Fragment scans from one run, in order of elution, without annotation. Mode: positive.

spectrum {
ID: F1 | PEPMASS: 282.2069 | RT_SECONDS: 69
109.1047  6, 123.1202  9, 125.0545  8, 132.1152  5, 135.1080  18, 136.0527  5, 142.0217  5, 147.0510  7, 149.0959  27, 151.1708  6
155.1158  7, 163.1016  23, 170.9593  14, 177.1258  23, 179.9311  12, 180.1166  10, 181.1346  9, 189.1400  10, 191.1519  7, 192.0903  7
206.0952  5, 208.1158  5, 209.1346  6, 236.0845  8, 240.9880  6, 245.1561  16, 247.2069  100, 248.1100  13, 251.0532  5, 251.9282  9
253.7406  7, 262.9193  9, 263.1167  21, 264.0229  5, 265.2017  98, 266.1320  15
}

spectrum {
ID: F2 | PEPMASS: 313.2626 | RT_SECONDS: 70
100.0557  18, 107.1084  46, 108.9173  37, 123.0982  64, 124.0527  16, 137.0817  65, 151.0647  24, 171.1169  30, 181.0847  28, 189.1783  18
201.0539  25, 203.9369  19, 208.0526  19, 209.0841  17, 214.1781  20, 221.1469  32, 225.0215  17, 235.0836  19, 237.1138  21, 238.1190  29
239.0531  24, 239.2810  16, 240.1470  25, 253.1157  47, 257.2651  100, 268.2410  18, 276.1918  54, 281.8683  25, 282.1503  27, 286.1469  54
293.0931  78, 294.2296  57, 294.8398  16, 295.1011  97, 295.8953  32, 311.2718  28
}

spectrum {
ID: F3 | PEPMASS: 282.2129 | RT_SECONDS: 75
100.1157  5, 107.0881  10, 109.0608  16, 111.1418  4, 114.0445  6, 121.1467  9, 125.0721  7, 128.0695  4, 135.0858  22, 135.1652  4
137.0893  6, 142.1082  5, 149.1333  14, 163.1416  7, 164.1147  5, 167.1062  7, 169.0811  4, 177.2040  6, 191.1372  10, 192.1463  4
193.0806  8, 198.0844  6, 198.9727  4, 199.2137  5, 209.1506  7, 238.2404  5, 245.2563  9, 246.1705  6, 247.1941  100, 248.2328  12
251.0847  4, 254.0218  4, 263.1894  37, 264.8655  4, 265.2289  53, 266.1640  11
}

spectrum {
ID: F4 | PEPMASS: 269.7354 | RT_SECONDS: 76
132.0215  4, 136.0800  17, 140.9652  5, 145.1668  3, 159.9740  14, 160.9906  6, 174.0584  13, 182.8690  7, 183.2086  6, 190.0043  4
190.9596  4, 195.0525  6, 197.0220  5, 204.0372  100, 207.0132  4, 207.8345  6, 208.1258  3, 210.0128  4, 216.0565  48, 219.9224  7
224.0847  6, 225.1243  18, 225.8967  3, 227.0462  4, 232.0064  8, 232.9904  2, 234.0357  26, 235.0530  2, 249.9665  5, 251.0971  14
252.0571  59, 264.2404  2
}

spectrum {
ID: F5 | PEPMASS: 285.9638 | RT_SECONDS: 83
160.0164  23, 161.0405  3, 190.0611  7, 207.9978  2, 220.0745  6, 232.0351  17, 250.0624  7, 268.0753  100, 269.0763  9
}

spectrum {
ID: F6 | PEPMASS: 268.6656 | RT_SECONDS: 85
115.0638  4, 124.0967  9, 138.8905  5, 139.0303  3, 145.0228  4, 147.0770  2, 160.0293  100, 161.1011  8, 162.1154  3, 163.0296  3
164.1805  2, 172.0389  4, 176.0845  4, 181.1993  4, 183.0114  6, 190.0141  29, 191.0224  7, 197.0944  8, 201.9521  11, 208.0054  20
219.9846  16, 220.2233  3, 223.0532  3, 225.0166  10, 232.0201  52, 233.0831  3, 239.2094  3, 248.9605  10, 249.0896  4, 250.0145  22
}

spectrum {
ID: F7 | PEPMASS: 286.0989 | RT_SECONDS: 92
160.0485  21, 161.0361  3, 190.0792  7, 208.0385  3, 220.0340  8, 232.0654  18, 233.0819  2, 250.0452  9, 268.0547  100, 269.0817  11
}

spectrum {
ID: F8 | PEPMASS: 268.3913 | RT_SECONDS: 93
109.1153  3, 124.0218  4, 132.0844  5, 136.0757  5, 138.8784  4, 148.0310  3, 160.0402  100, 161.0982  4, 164.0501  4, 181.9727  2
190.0769  31, 190.9796  5, 196.9710  5, 201.9579  7, 202.1044  4, 208.0376  5, 220.0587  9, 225.1086  2, 226.0257  3, 232.0459  53
233.0233  6, 250.0311  23, 250.9270  5, 251.2172  4, 252.0220  3
}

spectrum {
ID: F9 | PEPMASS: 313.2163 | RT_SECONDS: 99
109.1413  68, 123.0509  19, 136.0530  25, 140.9052  24, 146.9276  18, 149.0585  19, 162.9907  34, 170.1465  21, 176.0211  17, 181.0529  31
187.0766  59, 204.9484  49, 237.2076  100, 238.8817  38, 248.9903  16, 249.2463  16, 253.1146  24, 257.1480  45, 258.1470  18, 267.3027  37
268.2114  20, 272.0217  74, 272.9901  20, 280.0220  25, 280.9286  27, 283.0853  31, 285.1468  31, 288.8969  46, 290.9283  28, 293.1002  39
294.2006  29, 295.8654  19, 296.3054  18, 296.7716  21, 296.9682  19, 297.2974  44
}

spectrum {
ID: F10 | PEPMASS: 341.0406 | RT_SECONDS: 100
109.0840  44, 114.0809  17, 142.0826  41, 149.1288  41, 183.9591  27, 188.2088  12, 188.9594  29, 205.1778  20, 228.7409  15, 237.8969  22
243.2711  13, 247.1492  46, 249.0229  43, 252.9593  28, 260.9276  14, 265.1857  75, 268.7802  14, 276.0803  54, 278.9908  22, 279.9096  27
282.1742  43, 283.0222  25, 295.1733  28, 295.8966  21, 298.1470  16, 309.9673  27, 312.1818  26, 312.9595  22, 318.8343  22, 321.0242  61
322.0576  100, 322.2603  67, 323.1224  32, 325.1049  21, 326.3759  12, 337.8027  15
}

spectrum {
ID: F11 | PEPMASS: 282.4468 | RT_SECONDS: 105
109.0744  8, 111.0534  6, 113.0493  9, 113.9280  6, 121.0756  26, 135.1459  28, 137.1061  6, 138.0817  14, 138.8978  16, 142.0263  7
146.9595  7, 149.0553  15, 153.1764  12, 163.1210  15, 165.1250  9, 167.1368  12, 170.1471  13, 172.0529  7, 181.1548  5, 187.2088  24
190.9273  10, 209.0843  7, 213.1326  11, 221.1395  9, 222.0586  7, 227.2724  8, 239.1040  9, 240.2405  13, 240.9664  7, 247.2205  100
248.2149  13, 260.8968  7, 263.0837  34, 264.1826  23, 265.2027  91, 266.1638  18
}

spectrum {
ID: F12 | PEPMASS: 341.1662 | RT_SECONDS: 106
111.0642  29, 149.0975  20, 163.1152  13, 167.2093  12, 173.0528  21, 180.0218  28, 196.1105  12, 220.9901  13, 235.1157  32, 243.2094  16
247.2677  31, 247.8989  11, 248.9597  51, 265.2150  100, 267.2404  31, 269.2409  13, 279.0222  9, 281.9666  18, 282.2455  35, 283.0218  13
283.2166  11, 285.2087  64, 297.0851  49, 305.8972  28, 309.9654  29, 311.2719  12, 311.8931  11, 313.2718  13, 322.0154  15, 322.3405  22
322.8966  12, 323.1220  46, 323.3094  33, 324.0092  15, 337.7406  22, 339.2166  20
}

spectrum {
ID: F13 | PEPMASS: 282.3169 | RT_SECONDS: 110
111.0777  11, 113.0700  6, 125.0844  13, 135.1366  22, 139.1832  5, 149.0285  19, 149.1742  7, 151.1082  8, 163.1953  12, 164.1422  5
164.8428  4, 175.0690  6, 177.2158  12, 178.1082  6, 191.1857  8, 196.0844  4, 198.0858  6, 199.1254  8, 205.1102  8, 209.0928  6
222.9288  5, 225.9283  4, 226.2886  11, 235.1158  5, 245.0598  14, 245.2242  13, 246.1468  10, 247.2090  100, 247.9859  5, 248.2060  4
250.2408  4, 263.0494  17, 263.2126  11, 264.8857  6, 265.1965  63, 266.1904  15
}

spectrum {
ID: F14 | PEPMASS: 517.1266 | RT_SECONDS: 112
246.9482  18, 262.9486  18, 269.0265  18, 292.9875  12, 348.9758  13, 359.7436  12, 367.0445  85, 368.0958  16, 368.9820  24, 400.3034  10
402.3283  13, 422.7389  12, 423.6827  14, 424.9442  38, 426.9391  30, 436.0470  12, 437.9836  24, 449.9782  14, 451.0579  11, 453.9878  12
455.0147  12, 457.0109  25, 463.9618  12, 468.1913  15, 471.9288  14, 480.0455  33, 481.0261  61, 481.9858  16, 482.5590  21, 483.0726  31
497.9678  84, 498.1247  19, 499.0143  100, 499.8512  35, 500.0938  25, 501.0285  13
}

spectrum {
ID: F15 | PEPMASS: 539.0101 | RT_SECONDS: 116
221.1159  4, 292.1239  4, 296.9646  4, 313.9225  12, 314.9262  100, 315.9203  15, 316.8583  6, 335.0163  7, 376.0855  5, 376.9480  5
408.8006  4, 415.1049  4, 423.0569  7, 439.9628  9, 440.9570  9, 443.0202  6, 467.0827  7, 484.0693  26, 484.4325  8, 484.9786  69
485.4591  9, 486.0428  20, 500.9263  4, 501.1069  5, 501.6059  5, 501.9784  14, 502.9242  13, 503.8518  7, 504.1708  5, 505.2928  7
513.3747  6, 519.9232  10, 520.1682  10, 521.1934  9, 522.1182  5, 530.5266  6
}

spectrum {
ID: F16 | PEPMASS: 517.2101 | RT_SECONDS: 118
222.9282  9, 262.9323  9, 270.1781  9, 292.1308  13, 293.0308  17, 295.0169  13, 318.9788  9, 348.9086  8, 349.9907  9, 356.2725  8
366.9754  100, 368.0431  21, 369.0464  9, 380.4211  8, 417.8579  11, 425.0609  13, 437.8191  15, 449.8670  8, 454.0741  10, 454.9310  9
456.9867  26, 458.9284  15, 465.0253  8, 467.5650  8, 468.2373  11, 471.7464  9, 478.8696  10, 480.0450  32, 481.0230  38, 482.0415  19
482.9622  17, 498.0830  84, 498.9566  43, 499.3167  9, 500.0185  47, 500.9136  9
}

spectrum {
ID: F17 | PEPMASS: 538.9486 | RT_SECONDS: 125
189.0278  5, 234.9908  6, 253.0442  10, 260.9855  7, 278.9284  6, 296.8225  8, 313.9423  29, 314.9150  100, 315.9130  5, 316.1829  5
316.9449  8, 330.0846  5, 352.0843  5, 409.9281  5, 457.4918  7, 458.0041  5, 458.9836  10, 466.9861  7, 467.2769  6, 476.9280  5
483.0014  7, 484.0340  14, 485.0373  70, 485.9986  27, 486.7655  6, 499.5218  6, 501.9026  10, 503.0997  13, 503.9610  7, 519.1252  13
519.8330  13, 520.2401  12, 520.8521  13, 521.1519  10, 522.0769  7, 531.0804  6
}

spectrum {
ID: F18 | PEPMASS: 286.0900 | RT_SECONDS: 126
119.9404  3, 138.9436  3, 148.1021  7, 160.0322  62, 161.0234  10, 181.9597  2, 190.0399  27, 191.0155  4, 202.0274  8, 208.0189  5
220.1310  11, 221.0543  4, 226.0709  3, 227.1155  2, 232.0455  35, 233.1323  4, 243.1161  2, 249.1336  2, 250.1017  24, 263.9493  2
266.2170  6, 268.0563  100, 269.0473  13, 269.9588  4
}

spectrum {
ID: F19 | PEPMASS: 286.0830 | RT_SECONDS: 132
121.0454  3, 124.0845  7, 160.0502  76, 161.0908  14, 164.1465  3, 167.0221  2, 171.0845  2, 190.0452  43, 191.1290  4, 201.9859  10
208.0146  12, 220.0104  15, 220.8664  5, 226.0483  4, 232.0353  55, 232.9778  4, 239.9901  8, 250.1236  22, 251.1473  2, 256.0218  3
267.0956  7, 268.0531  100, 269.0434  21
}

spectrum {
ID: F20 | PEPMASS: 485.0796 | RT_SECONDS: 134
234.8842  8, 275.0947  6, 280.8844  5, 282.7092  6, 326.7396  5, 348.9952  31, 354.9908  9, 362.9776  6, 375.1158  9, 403.8844  6
406.0299  73, 411.0886  5, 413.1025  9, 421.2057  7, 422.0185  21, 422.2125  8, 422.9697  8, 423.9936  30, 429.1475  7, 435.0535  4
437.3175  7, 439.5269  6, 439.9613  15, 441.0637  9, 442.0478  35, 446.9446  5, 447.4240  5, 448.0052  29, 449.0817  12, 461.5531  5
464.9537  9, 466.0710  67, 467.0245  60, 467.4983  13, 468.0955  100, 468.9707  14
}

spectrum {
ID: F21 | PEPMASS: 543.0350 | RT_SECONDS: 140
235.9594  2, 265.8376  2, 283.9294  2, 298.9747  9, 299.9323  2, 315.0212  2, 315.9427  7, 316.9653  41, 317.9288  12, 318.8697  3
323.0001  3, 468.8183  2, 469.0756  5, 470.0634  16, 470.7368  3, 471.0617  100, 472.0887  30, 487.1011  6, 488.0819  19, 488.6639  7
489.0534  24, 489.7936  8, 490.0771  7, 498.3004  3, 505.0037  7, 505.4943  6, 506.0113  24, 506.4464  3, 507.0225  35, 507.4269  9
508.0340  11, 508.3606  4, 524.0371  9, 524.4839  2, 524.9412  7, 526.0240  4
}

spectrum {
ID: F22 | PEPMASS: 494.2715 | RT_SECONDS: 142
272.9248  2, 290.9450  26, 291.9441  6, 416.0771  3, 419.9646  3, 430.0042  3, 430.9359  2, 433.0347  2, 441.8890  2, 451.9889  3
457.9919  46, 458.9826  15, 459.9922  8, 460.9786  9, 462.0016  4, 475.0988  7, 476.0034  100, 476.9977  28, 477.5147  3, 477.9399  10
478.9704  50, 479.9522  14, 481.0462  3
}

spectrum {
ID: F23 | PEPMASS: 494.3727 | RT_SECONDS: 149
290.9626  39, 291.9494  7, 416.0370  3, 420.0070  6, 430.0002  3, 431.0560  3, 433.9688  3, 440.0562  3, 440.9745  6, 442.0298  6
451.9796  2, 457.1797  2, 457.9923  48, 458.9897  22, 459.9955  12, 461.0254  10, 461.9019  3, 475.0277  6, 476.0016  100, 476.9459  30
477.4212  4, 477.9456  12, 478.9761  70, 479.9635  20, 480.9346  4
}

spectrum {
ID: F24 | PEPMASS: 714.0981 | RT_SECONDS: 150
458.0071  4, 464.0144  2, 475.9963  15, 477.0639  3, 478.9563  2, 492.0262  9, 493.0934  3, 493.9895  100, 494.9886  22, 647.9244  3
677.9684  4, 693.9926  9, 695.0776  6, 695.9413  87, 696.9503  27
}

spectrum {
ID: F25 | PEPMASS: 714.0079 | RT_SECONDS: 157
396.0984  3, 455.0249  3, 457.0008  4, 457.9839  7, 465.0893  3, 475.0144  4, 476.0024  12, 476.8889  3, 478.9478  4, 487.0074  4
488.9655  10, 489.9471  3, 490.1972  2, 491.0119  9, 492.0084  8, 492.7180  3, 492.9865  3, 493.9912  100, 494.7434  3, 495.0063  11
648.0522  4, 649.1466  3, 666.8990  2, 676.0660  5, 676.9797  4, 677.7516  4, 679.0526  3, 693.9350  13, 694.1201  5, 694.7078  5
695.0391  22, 695.1882  5, 695.9425  56, 696.9457  16, 702.8782  3, 704.0068  4
}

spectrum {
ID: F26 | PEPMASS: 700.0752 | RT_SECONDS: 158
273.9696  3, 411.9845  3, 417.9845  7, 431.0076  3, 456.0484  6, 456.9944  4, 458.0191  11, 461.9367  6, 474.0360  22, 474.4041  5
474.9817  11, 475.9922  25, 476.9853  7, 478.0920  4, 479.0311  8, 480.0662  10, 492.0354  19, 493.0160  5, 494.0001  100, 494.9682  28
495.9705  9, 567.8939  4, 584.8976  3, 645.1072  4, 646.9528  4, 661.9545  5, 662.2208  6, 663.0378  12, 663.4009  3, 664.0308  5
679.9501  9, 680.3151  3, 681.0414  9, 681.8939  11, 682.1340  6, 683.1242  3
}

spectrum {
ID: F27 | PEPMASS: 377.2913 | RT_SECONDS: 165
133.0883  4, 135.0532  4, 145.0456  7, 147.1258  6, 159.0332  6, 171.0383  6, 173.0223  4, 187.0346  10, 189.1151  9, 201.0819  17
213.1171  4, 227.0849  5, 243.1224  10, 259.0479  6, 261.0308  4, 275.0809  8, 277.0686  28, 278.0995  6, 301.0900  18, 302.0711  7
303.0534  44, 304.0644  10, 305.0803  5, 315.1050  15, 317.0523  29, 318.0742  8, 319.0709  8, 321.0831  4, 322.0272  5, 331.1223  29
332.0875  8, 333.0759  6, 341.0961  12, 342.1083  8, 359.1000  100, 360.1183  25
}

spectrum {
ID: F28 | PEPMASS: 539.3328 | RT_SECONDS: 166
204.8655  3, 224.9131  3, 247.0533  4, 261.0046  9, 280.7946  3, 297.0032  5, 312.9464  3, 313.9508  17, 314.9274  100, 315.9619  15
316.9658  29, 424.9904  4, 439.9583  3, 443.0709  18, 458.0055  6, 458.9417  3, 460.0432  3, 461.0285  9, 466.0706  4, 467.0372  5
468.8854  3, 469.1010  4, 484.1114  3, 485.0200  97, 486.0143  34, 487.0653  6, 501.9356  9, 502.1397  8, 502.9248  13, 503.0993  8
503.5059  5, 503.8826  6, 519.7396  5, 519.9399  14, 521.0126  3, 522.0569  3
}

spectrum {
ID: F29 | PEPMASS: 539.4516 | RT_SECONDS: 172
296.9030  2, 313.9657  8, 314.9492  67, 315.9331  17, 316.9354  22, 443.0370  3, 485.0436  18, 486.0535  5, 487.0105  3, 502.1375  6
503.0574  100, 504.0258  20, 505.0281  14, 520.0255  2
}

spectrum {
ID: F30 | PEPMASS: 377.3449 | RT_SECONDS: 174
131.1569  6, 146.1447  5, 158.9206  5, 171.0134  12, 187.0771  10, 188.9889  16, 201.0185  15, 211.0537  5, 217.0401  11, 233.9549  9
243.1084  8, 260.9701  8, 264.0843  5, 277.1061  11, 283.0077  5, 289.1511  11, 291.0869  5, 297.0110  12, 299.0131  9, 301.0576  26
301.9564  6, 303.1089  41, 304.0391  8, 315.0460  17, 316.0408  6, 317.0540  27, 318.9953  5, 322.0782  6, 329.0182  5, 331.0897  18
333.1087  15, 341.0577  19, 341.2207  6, 349.1236  5, 359.1299  100, 360.0986  28
}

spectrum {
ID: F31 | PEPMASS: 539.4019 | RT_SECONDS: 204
313.9743  5, 314.9533  51, 315.9421  9, 316.9695  18, 501.0088  2, 502.0890  11, 503.0630  100, 504.0558  28, 505.0385  25
}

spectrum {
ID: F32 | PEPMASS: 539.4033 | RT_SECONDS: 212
313.9874  2, 314.9512  45, 315.9413  10, 316.9253  12, 502.0636  12, 503.0731  100, 504.0609  17, 505.0531  26
}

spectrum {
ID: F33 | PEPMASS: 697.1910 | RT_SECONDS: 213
246.0220  2, 402.8671  2, 455.0163  3, 472.0595  12, 473.0384  73, 474.0147  20, 491.9271  3, 493.0744  3, 501.0228  4, 502.0954  9
503.0712  100, 504.0279  22, 584.8903  3, 660.0587  4, 678.1273  2, 680.0338  2
}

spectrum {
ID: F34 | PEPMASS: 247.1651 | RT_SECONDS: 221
119.9329  3, 120.1175  6, 123.0837  6, 126.0218  5, 143.1468  4, 147.0534  6, 160.1777  6, 162.9908  7, 166.1155  12, 172.0212  2
174.9907  9, 181.0920  3, 184.8976  5, 186.9757  7, 188.9891  3, 195.9593  10, 199.1086  31, 200.0350  10, 201.0187  3, 203.0826  5
204.0223  4, 208.8952  5, 215.0201  3, 215.9590  6, 217.1350  22, 227.0173  100, 228.0631  19, 229.0183  48, 244.9582  3
}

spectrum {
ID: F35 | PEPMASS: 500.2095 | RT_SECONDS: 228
259.9675  17, 261.0137  7, 271.1583  10, 276.9316  7, 282.0117  6, 296.9794  9, 307.9799  10, 350.9946  10, 359.9900  10, 363.0388  11
364.0191  14, 364.9870  18, 367.0602  13, 367.9703  12, 389.9704  7, 393.9811  11, 408.0205  100, 409.0650  32, 410.0665  7, 411.0212  20
412.0261  15, 413.0087  10, 420.0389  6, 438.0241  61, 438.7661  5, 439.0421  16, 452.0049  6, 452.9985  14, 455.0307  11, 455.9669  46
456.9452  12, 458.0203  83, 465.0811  6, 480.9881  8, 483.0392  29, 484.0403  10
}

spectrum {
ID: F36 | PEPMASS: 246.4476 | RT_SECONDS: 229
104.9545  2, 113.1076  6, 120.0702  100, 120.8690  2, 133.0593  29, 143.0177  3, 149.0754  12, 159.0204  7, 163.0823  13, 173.0530  9
175.1122  13, 180.9907  20, 184.8972  14, 185.0935  24, 187.0639  24, 191.1473  8, 199.1053  64, 202.9277  11, 209.1461  9, 217.0639  25
218.0533  4, 221.0529  21, 226.2094  20, 227.0719  71, 228.1618  11, 231.8053  15
}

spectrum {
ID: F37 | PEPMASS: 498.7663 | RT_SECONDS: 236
247.0573  8, 259.8900  10, 262.9948  10, 271.0741  12, 274.9604  9, 307.0219  13, 308.0350  14, 312.7103  7, 347.9319  9, 349.9635  7
360.0130  16, 367.8361  10, 389.0663  8, 389.9250  12, 393.9290  8, 394.9839  9, 407.0486  9, 408.0506  100, 410.0685  8, 410.9777  15
411.9713  11, 426.8030  8, 435.9829  7, 437.9798  48, 452.0695  7, 453.0191  27, 453.9532  46, 454.1711  9, 455.0635  27, 456.0119  57
479.1146  21, 479.9995  17, 480.2158  7, 481.0188  38, 481.1861  9, 482.0873  26
}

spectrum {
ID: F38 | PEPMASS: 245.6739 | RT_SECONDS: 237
120.0598  51, 122.0831  4, 126.0219  7, 131.1448  5, 137.0515  13, 142.9862  4, 147.0055  23, 149.1783  40, 152.9026  8, 153.0515  4
159.0531  19, 161.1767  7, 163.1466  14, 172.9575  6, 175.0531  18, 176.9886  6, 182.8331  8, 184.9903  11, 185.2144  16, 199.0840  23
199.9912  7, 201.2074  24, 204.0838  4, 217.0634  100, 226.1917  9, 227.0528  84, 228.0524  7, 231.0208  6
}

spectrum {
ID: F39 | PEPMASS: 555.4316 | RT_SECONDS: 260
250.0842  26, 252.9654  38, 259.0772  18, 270.9979  25, 295.1332  20, 296.1780  21, 299.0969  26, 302.2406  17, 307.1483  26, 330.9811  34
333.0766  22, 335.0018  23, 368.0471  27, 393.1803  26, 395.0842  23, 402.0016  21, 420.9955  18, 425.1368  24, 438.8663  19, 446.4074  26
453.1626  21, 457.0651  18, 467.1658  31, 478.2365  18, 493.9603  19, 496.2040  23, 501.9786  26, 510.9723  18, 511.9763  23, 519.0325  42
520.1106  55, 521.0512  35, 536.1331  76, 537.0964  64, 538.0117  100, 539.0718  34
}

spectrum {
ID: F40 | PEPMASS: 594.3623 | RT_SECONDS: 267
295.0952  6, 321.1706  14, 322.0534  4, 458.0442  2, 558.0706  3, 575.2465  2, 576.1660  2, 577.2297  100, 578.1954  22, 579.2028  3
}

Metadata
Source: Fungi
Mass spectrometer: amaZon X
Preparation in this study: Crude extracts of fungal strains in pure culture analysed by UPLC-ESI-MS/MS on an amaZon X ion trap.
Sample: setting: root endosphere isolate; material: crude extract of pure fungal culture; method: UPLC-ESI-MS/MS, amaZon X
Project: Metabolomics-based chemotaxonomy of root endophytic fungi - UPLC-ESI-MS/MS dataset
